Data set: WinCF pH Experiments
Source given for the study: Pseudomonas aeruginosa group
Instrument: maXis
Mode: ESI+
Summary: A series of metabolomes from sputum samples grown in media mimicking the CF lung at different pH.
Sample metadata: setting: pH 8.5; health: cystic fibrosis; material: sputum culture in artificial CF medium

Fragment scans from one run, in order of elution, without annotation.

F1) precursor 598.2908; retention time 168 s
Abundant (>30%): 513.2350 / 428.2009 / 513.7322
Less abundant (5-30%): 514.2342 / 430.1927 / 86.0929 / 152.0557 / 341.1832 / 412.2143 / 428.7115

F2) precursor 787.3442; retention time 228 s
Abundant (>30%): 300.1534
Less abundant (5-30%): 229.1503 / 301.1589 / 583.0688 / 230.1171 / 214.1131 / 246.1113 / 585.3125 / 155.1279 / 687.8108

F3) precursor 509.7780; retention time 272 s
Abundant (>30%): 166.0861
Less abundant (5-30%): 86.0916 / 343.1992 / 298.1439 / 121.0817 / 270.1448 / 120.0797 / 326.1758 / 199.1794 / 383.2218

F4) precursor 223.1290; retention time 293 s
Abundant (>30%): 179.0599 / 152.0472 / 207.0553
Less abundant (5-30%): 153.0455 / 180.0591 / 125.0352 / 170.0560 / 89.0412 / 172.0657 / 129.0412

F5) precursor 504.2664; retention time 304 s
Abundant (>30%): 504.2637
Less abundant (5-30%): 323.0968 / 460.2629 / 127.0795 / 373.2869 / 130.0842 / 296.0674 / 423.2298 / 383.1913 / 489.3009

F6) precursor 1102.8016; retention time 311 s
Abundant (>30%): 562.8974 / 564.8950 / 560.8990 / 540.9116 / 561.8978
Less abundant (5-30%): 542.9107 / 565.8915 / 563.9009 / 1090.0657 / 561.0098

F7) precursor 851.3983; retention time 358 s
Abundant (>30%): 437.1933
Less abundant (5-30%): 438.1957 / 282.1437 / 364.2713 / 184.0759 / 251.1419 / 233.1880 / 450.7901 / 231.0801 / 119.0841

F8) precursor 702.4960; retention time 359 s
Abundant (>30%): 288.2894
Less abundant (5-30%): 289.2918 / 290.2943 / 437.1901 / 201.0887 / 656.6733 / 361.2349 / 376.0386 / 358.3204 / 184.1075

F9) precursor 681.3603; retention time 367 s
Abundant (>30%): 437.1945
Less abundant (5-30%): 438.1962 / 439.1942 / 453.1656 / 398.9349 / 337.1112 / 626.1830 / 511.1343 / 423.2145 / 285.9767

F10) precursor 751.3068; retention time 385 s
Abundant (>30%): 437.1945 / 337.1043
Less abundant (5-30%): 438.1968 / 184.0712 / 439.1967 / 140.0748 / 164.9323 / 338.1039 / 335.3123 / 204.0961

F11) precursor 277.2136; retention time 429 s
Abundant (>30%): 149.0223
Less abundant (5-30%): 121.0280 / 150.0265 / 136.0712 / 132.0961 / 190.9614 / 135.0737 / 56.9681 / 143.0857 / 152.9467

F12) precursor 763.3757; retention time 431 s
Abundant (>30%): 421.2340 / 184.0719
Less abundant (5-30%): 422.2354 / 146.9834 / 185.0753 / 365.1334 / 186.0778 / 138.0564 / 133.1033 / 142.0532

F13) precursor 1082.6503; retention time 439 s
Abundant (>30%): 482.3244 / 341.3065 / 483.3274 / 504.3048
Less abundant (5-30%): 342.3081 / 527.3086 / 301.3279 / 522.1450 / 481.7205 / 505.3112

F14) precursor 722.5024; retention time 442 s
Abundant (>30%): 184.0724 / 133.0833
Less abundant (5-30%): 578.5196 / 89.0557 / 291.2305 / 577.5170 / 186.0787 / 177.1110 / 184.0978 / 341.3157

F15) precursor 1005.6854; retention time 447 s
Abundant (>30%): 524.3697 / 525.3742
Less abundant (5-30%): 104.1037 / 527.2903 / 526.3784 / 526.2850 / 783.5505 / 89.1029 / 141.9370 / 518.3167

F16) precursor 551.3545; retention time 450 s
Abundant (>30%): 551.3549
Less abundant (5-30%): 184.0716 / 277.2140 / 301.1489 / 113.1043 / 206.0944 / 445.3782 / 493.5664 / 281.2524 / 104.1089

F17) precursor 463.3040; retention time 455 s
Abundant (>30%): 463.3029 / 294.3165
Less abundant (5-30%): 155.0118 / 312.3268 / 127.1000 / 156.0698 / 382.2396 / 392.2936 / 270.1604 / 279.1968

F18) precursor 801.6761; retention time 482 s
Abundant (>30%): 184.0729
Less abundant (5-30%): 204.0798 / 265.2659 / 264.2659 / 602.5840 / 620.6083 / 605.5986 / 783.6387 / 661.6114 / 536.4338

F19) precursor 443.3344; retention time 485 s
Abundant (>30%): 443.3378
Less abundant (5-30%): 271.1547 / 102.0729 / 439.7803 / 149.1386 / 184.0755 / 343.3174 / 343.1885 / 282.3212 / 113.0856

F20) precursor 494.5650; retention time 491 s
Abundant (>30%): 494.5682
Less abundant (5-30%): 403.3780 / 184.0707 / 220.1176 / 145.0976 / 492.3010 / 227.1927 / 197.1255 / 371.1555 / 364.1881

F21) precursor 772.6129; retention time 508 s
Abundant (>30%): 184.0735
Less abundant (5-30%): 631.5711 / 186.0780 / 124.9963 / 185.0744 / 675.6191 / 339.2882 / 394.9619 / 405.2959 / 134.1075

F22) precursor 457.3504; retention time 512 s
Abundant (>30%): 457.3492
Less abundant (5-30%): 325.3121 / 156.1383 / 103.1257 / 77.0387 / 454.4956 / 98.9814 / 169.0930 / 325.1872 / 162.1301

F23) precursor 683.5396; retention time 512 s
Abundant (>30%): 353.2647 / 351.2496
Less abundant (5-30%): 354.2703 / 186.0745 / 669.3297 / 349.2700 / 355.2692 / 282.2738 / 226.1658 / 357.2711

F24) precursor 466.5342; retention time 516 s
Abundant (>30%): 466.5343
Less abundant (5-30%): 184.0743 / 107.0834 / 135.1202 / 319.2502 / 109.1026 / 242.2907 / 464.3989 / 219.2102 / 237.1479

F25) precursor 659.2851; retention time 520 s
Abundant (>30%): 659.2831
Less abundant (5-30%): 520.5047 / 361.2776 / 583.2349 / 502.4967 / 319.2509 / 379.2826 / 639.3126 / 343.1321 / 67.9276

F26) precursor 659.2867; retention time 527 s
Abundant (>30%): 659.2859
Less abundant (5-30%): 584.2579 / 582.2462 / 583.2519 / 520.5079 / 403.2813
Low abundance (<5%): 640.3069 / 205.0855 / 522.5209 / 639.3043

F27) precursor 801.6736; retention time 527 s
Abundant (>30%): 184.0720
Less abundant (5-30%): 264.2666 / 620.5953 / 185.0741 / 603.5936 / 602.5883 / 165.1100 / 783.6506 / 621.6000 / 252.2670

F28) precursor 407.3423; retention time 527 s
Abundant (>30%): 407.3420 / 184.0712
Less abundant (5-30%): 264.2698 / 182.0810 / 405.3438 / 277.1737 / 163.0729 / 192.1362 / 209.1535 / 239.2398

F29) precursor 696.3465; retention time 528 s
Abundant (>30%): 659.2850 / 637.3013 / 581.2437
Less abundant (5-30%): 638.3056 / 660.2933 / 184.0714 / 582.2531 / 525.1827 / 552.5504 / 552.5189

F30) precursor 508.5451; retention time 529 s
Abundant (>30%): 508.5450
Less abundant (5-30%): 284.2943 / 257.2671 / 256.2607 / 88.0713 / 184.0726 / 254.2822 / 119.0840 / 203.0751 / 286.3202

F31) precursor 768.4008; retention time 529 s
Abundant (>30%): 184.0724
Less abundant (5-30%): 627.5355 / 132.1018 / 185.0739 / 631.5758 / 126.0532 / 204.0820 / 194.9988 / 395.3098 / 629.5583

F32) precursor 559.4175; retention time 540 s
Abundant (>30%): 559.4150
Less abundant (5-30%): 517.3246 / 357.0651 / 286.2959 / 518.3376 / 184.0718 / 234.0692 / 307.2849 / 150.0964 / 287.0065

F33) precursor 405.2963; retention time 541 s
Abundant (>30%): 403.3119 / 94.0640 / 405.3015 / 184.0692 / 264.2658 / 57.0627 / 111.1132 / 195.0819 / 310.2080 / 197.1056

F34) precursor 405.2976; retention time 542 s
Abundant (>30%): 264.2646 / 182.0794 / 128.1081 / 264.3012 / 149.1019 / 184.0715 / 187.0809 / 143.1168 / 251.1513 / 263.2036

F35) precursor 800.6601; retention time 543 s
Abundant (>30%): 184.0728 / 264.2687
Less abundant (5-30%): 265.2713 / 602.5862 / 620.5981 / 284.0023 / 590.5868 / 621.6057 / 603.5880 / 282.2813

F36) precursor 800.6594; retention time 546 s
Abundant (>30%): 184.0729
Less abundant (5-30%): 264.2692 / 185.0769 / 620.5953 / 283.9975 / 602.5870 / 252.2669 / 265.2735 / 603.5865 / 783.6493

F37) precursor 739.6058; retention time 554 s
Abundant (>30%): 381.2956 / 184.0720
Less abundant (5-30%): 382.2984 / 599.5015 / 164.0052 / 603.5348 / 431.3493 / 695.4691 / 138.0495 / 107.0832

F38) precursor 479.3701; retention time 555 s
Abundant (>30%): 254.2850 / 254.2450 / 464.5227 / 121.0641 / 385.3078 / 256.2574 / 281.1296 / 97.1135 / 105.0627 / 194.1920

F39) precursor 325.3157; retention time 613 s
Abundant (>30%): 284.2948
Less abundant (5-30%): 285.2954 / 266.2814 / 95.0800 / 240.1569 / 190.0314 / 89.9985 / 186.2198 / 286.3034 / 100.0184

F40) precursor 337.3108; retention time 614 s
Abundant (>30%): 296.1535 / 298.3103 / 296.1911 / 213.1109 / 214.0754 / 320.2169 / 99.0408 / 125.0932 / 93.0658 / 335.2571

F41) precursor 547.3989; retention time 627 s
Abundant (>30%): 508.5450 / 509.5543
Less abundant (5-30%): 282.2748 / 547.4008 / 284.3005 / 545.4233 / 191.1774 / 221.1478 / 310.3202 / 439.8084

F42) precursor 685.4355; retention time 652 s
Abundant (>30%): 685.4359
Less abundant (5-30%): 97.0997 / 184.0751 / 152.0902 / 671.5438 / 608.4130 / 263.2713 / 682.6306 / 319.2215 / 496.2796

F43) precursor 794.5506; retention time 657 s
Abundant (>30%): 184.0726 / 663.4576 / 130.1572 / 607.3871 / 608.3992 / 664.4583
Less abundant (5-30%): 665.4614 / 651.5438 / 130.0961 / 495.2670

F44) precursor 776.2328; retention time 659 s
Abundant (>30%): 184.0726 / 663.4567
Less abundant (5-30%): 551.3271 / 607.3843 / 355.0724 / 371.0995 / 359.0281 / 111.0900 / 356.0747 / 299.0614

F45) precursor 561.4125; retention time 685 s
Abundant (>30%): 282.2780 / 310.3107 / 501.4249 / 503.4442 / 308.2969
Less abundant (5-30%): 559.3769 / 132.0985 / 502.4431 / 309.3181 / 419.3866

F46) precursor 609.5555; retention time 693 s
Abundant (>30%): 519.4813 / 249.1823 / 520.4806 / 101.0679 / 463.4107 / 165.1261
Less abundant (5-30%): 309.3018 / 503.5173 / 286.3181 / 277.1809

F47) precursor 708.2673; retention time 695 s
Abundant (>30%): 667.2407 / 708.2650 / 668.2382 / 669.2390
Less abundant (5-30%): 664.4628 / 663.4577 / 670.2393 / 706.5624 / 607.3986 / 565.5605

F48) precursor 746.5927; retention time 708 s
Abundant (>30%): 184.0735
Less abundant (5-30%): 605.5490 / 709.3796 / 746.6014 / 606.5657 / 604.5394 / 603.5291 / 185.0812 / 744.5945 / 685.5338

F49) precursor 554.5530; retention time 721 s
Abundant (>30%): 554.5540 / 270.2797 / 311.2924 / 551.6302 / 283.2676 / 255.2895 / 296.2972 / 282.3146 / 536.5837 / 506.5656

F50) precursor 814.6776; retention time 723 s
Abundant (>30%): 184.0733 / 264.2698
Less abundant (5-30%): 796.6679 / 282.2842 / 635.6130 / 185.0716 / 634.6183 / 627.5458 / 616.6035 / 132.1009

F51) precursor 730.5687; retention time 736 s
Abundant (>30%): 184.0725
Less abundant (5-30%): 392.2885 / 339.2866 / 727.5225 / 591.5305 / 185.0755 / 337.2676 / 306.2812 / 145.0922 / 685.4270

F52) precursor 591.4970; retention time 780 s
Abundant (>30%): 264.2679 / 282.2776
Less abundant (5-30%): 252.2699 / 589.4758 / 265.2698 / 591.5022 / 306.2708 / 109.0985 / 531.4806 / 576.5626

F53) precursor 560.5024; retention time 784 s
Abundant (>30%): 560.5017
Low abundance (<5%): 308.2868 / 306.2820 / 558.5630 / 97.0761 / 543.4971 / 268.2908 / 101.0728 / 121.0989 / 528.4217

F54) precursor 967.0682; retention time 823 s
Abundant (>30%): 922.0082 / 923.0170
Less abundant (5-30%): 819.5557 / 132.9750 / 835.8485 / 763.3627 / 775.7532 / 749.1773 / 885.7482 / 742.1642
